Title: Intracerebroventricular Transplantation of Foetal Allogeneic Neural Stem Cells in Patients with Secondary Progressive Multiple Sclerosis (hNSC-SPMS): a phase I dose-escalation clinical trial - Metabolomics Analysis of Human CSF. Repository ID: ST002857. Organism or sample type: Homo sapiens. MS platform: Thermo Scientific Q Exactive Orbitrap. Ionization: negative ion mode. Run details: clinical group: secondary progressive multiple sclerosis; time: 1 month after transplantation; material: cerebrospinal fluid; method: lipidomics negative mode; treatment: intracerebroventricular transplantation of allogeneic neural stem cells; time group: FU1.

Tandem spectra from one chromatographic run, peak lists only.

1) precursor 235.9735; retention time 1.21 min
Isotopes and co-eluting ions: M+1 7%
59.0124[999]; 60.9222[27]; 103.9524[31]; 130.1241[36]; 191.9846[44]; 208.9506[29]

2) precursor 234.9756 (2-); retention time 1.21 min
59.0124[999]; 86.8205[31]; 110.0510[34]; 148.9386[45]; 155.6342[37]; 180.2638[34]; 207.9502[42]

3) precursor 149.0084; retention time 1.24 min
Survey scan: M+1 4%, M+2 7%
65.0131[158]; 65.9970[125]; 85.0282[51]; 91.0286[75]; 92.9998[103]; 131.0606[67]; 143.9521[53]; 146.1071[54]; 149.0084[999]

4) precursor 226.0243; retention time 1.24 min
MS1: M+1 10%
70.6294[27]; 70.7544[26]; 70.8978[27]; 101.7431[27]; 122.6724[26]; 217.8982[32]; 226.0260[999]

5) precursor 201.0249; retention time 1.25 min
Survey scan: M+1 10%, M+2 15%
59.0124[999]; 157.0346[53]; 159.0139[64]; 201.0248[142]

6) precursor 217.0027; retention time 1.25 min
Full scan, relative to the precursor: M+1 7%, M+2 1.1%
59.0124[999]; 72.0527[12]; 132.9805[25]; 174.9916[410]; 217.0025[166]

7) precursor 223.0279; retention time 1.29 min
74.9893[47]; 92.9999[11]; 149.0087[35]; 206.9966[23]; 223.0279[999]

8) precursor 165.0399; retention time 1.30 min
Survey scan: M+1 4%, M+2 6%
74.9894[42]; 91.0208[40]; 93.0000[64]; 149.0085[999]; 150.0080[18]; 165.0398[148]

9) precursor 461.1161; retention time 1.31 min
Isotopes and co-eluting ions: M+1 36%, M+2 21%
57.0776[40]; 89.0414[917]; 158.0875[45]; 173.9498[42]; 215.1015[43]; 219.9443[50]; 264.9834[50]; 281.0165[283]; 282.9917[51]; 339.0037[138]; 355.0324[56]; 371.0660[999]; 445.0867[83]

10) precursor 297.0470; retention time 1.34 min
149.0086[746]; 188.7725[81]; 264.9838[362]; 281.0161[314]; 282.9951[82]; 297.0469[999]

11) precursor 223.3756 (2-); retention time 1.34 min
74.9893[999]; 93.0000[591]; 149.0087[653]; 206.9964[400]; 241.0376[362]

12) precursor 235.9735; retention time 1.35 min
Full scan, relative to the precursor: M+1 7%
56.0226[24]; 59.0124[999]; 70.0357[22]; 80.0490[35]; 191.9831[67]; 208.9489[42]

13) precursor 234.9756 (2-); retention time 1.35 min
52.9476[23]; 53.5868[26]; 56.3421[23]; 57.8836[30]; 59.0124[999]; 61.8282[32]; 67.3769[30]; 114.1263[35]; 195.8960[34]; 207.9521[64]; 222.6501[28]; 247.1291[30]; 258.3517[31]

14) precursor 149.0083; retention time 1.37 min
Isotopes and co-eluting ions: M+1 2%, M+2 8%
65.0130[69]; 65.9970[49]; 74.9895[53]; 87.9791[42]; 91.0288[62]; 92.9998[44]; 98.8982[36]; 101.0230[39]; 105.0442[41]; 149.0085[999]

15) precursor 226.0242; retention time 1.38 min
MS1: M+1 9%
53.0346[13]; 74.9891[22]; 121.8454[19]; 164.0854[16]; 209.9742[27]; 209.9938[30]; 226.0257[999]

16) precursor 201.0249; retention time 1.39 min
59.0124[999]; 157.0346[55]; 159.0138[52]; 201.0248[122]

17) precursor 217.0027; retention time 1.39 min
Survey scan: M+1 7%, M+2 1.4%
56.0197[11]; 59.0124[999]; 94.0540[13]; 132.9810[34]; 150.9224[14]; 174.9916[361]; 217.0028[175]

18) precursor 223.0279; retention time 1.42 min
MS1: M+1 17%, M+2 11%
74.9893[57]; 93.0000[30]; 149.0086[40]; 206.9961[23]; 223.0280[999]

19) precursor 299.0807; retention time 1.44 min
59.0124[999]; 59.0590[20]; 59.9660[13]; 64.0834[13]; 149.0087[148]; 150.9886[47]; 151.0052[15]; 167.0194[45]; 184.8245[19]; 208.9760[29]; 223.0278[46]; 239.0596[144]; 266.9618[35]; 282.9951[296]

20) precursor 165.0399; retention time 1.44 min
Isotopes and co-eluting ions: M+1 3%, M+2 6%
74.9892[47]; 91.0206[43]; 92.9999[61]; 138.0550[11]; 149.0085[999]; 150.0085[16]; 165.0399[155]

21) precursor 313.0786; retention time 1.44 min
66.8827[26]; 74.9893[109]; 91.0207[999]; 92.9999[174]; 223.0281[406]; 273.1874[32]; 297.0482[33]

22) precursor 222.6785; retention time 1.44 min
74.9893[999]; 92.9999[456]; 149.0086[646]; 206.9968[423]

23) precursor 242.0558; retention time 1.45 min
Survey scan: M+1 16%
74.9896[11]; 91.0206[62]; 92.0204[25]; 92.9999[26]; 93.0176[29]; 93.9996[11]; 94.9969[14]; 150.0087[17]; 151.0058[15]; 152.0057[15]; 224.0282[321]; 225.0252[89]; 226.0257[999]

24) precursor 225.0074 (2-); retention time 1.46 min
74.9893[999]; 76.9860[358]; 92.9999[448]; 94.9968[176]; 149.0084[319]; 151.0045[575]; 208.9748[216]; 208.9936[698]; 243.0353[420]

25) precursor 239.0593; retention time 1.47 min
74.9893[34]; 91.0207[115]; 92.9999[12]; 149.0085[44]; 223.0280[999]

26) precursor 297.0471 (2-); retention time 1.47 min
55.2025[36]; 55.5155[33]; 55.5550[35]; 56.7407[47]; 56.9420[36]; 58.4391[40]; 62.8101[44]; 69.7535[51]; 92.9997[46]; 126.9387[51]; 149.0085[800]; 210.4294[50]; 212.5576[45]; 218.0220[45]; 223.0280[75]; 257.8958[47]; 264.9848[467]; 281.0160[292]; 282.9946[87]; 297.0473[999]; 299.0268[518]; 315.0574[255]

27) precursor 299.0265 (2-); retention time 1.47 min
54.9591[20]; 59.0124[999]; 66.4475[24]; 70.9356[26]; 148.2147[22]; 149.0083[200]; 150.9880[35]; 151.0049[26]; 167.0192[51]; 173.3317[25]; 179.9949[25]; 194.2908[22]; 223.0273[73]; 239.0593[185]; 266.9625[52]; 282.9941[341]; 284.4347[26]; 299.0229[187]; 301.0057[71]; 317.0560[35]

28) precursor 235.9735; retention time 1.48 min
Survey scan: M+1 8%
53.0039[23]; 59.0124[999]; 191.9838[39]; 208.9493[35]; 219.2695[26]

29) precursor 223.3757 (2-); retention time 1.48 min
59.9657[83]; 74.9893[999]; 93.0000[430]; 149.0085[649]; 206.9969[475]; 223.3794[83]; 241.0386[304]

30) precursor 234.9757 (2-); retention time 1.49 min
53.9800[23]; 59.0124[999]; 74.2692[29]; 85.6350[29]; 90.9324[27]; 97.6077[26]; 135.0046[30]; 146.8156[33]; 207.9527[48]
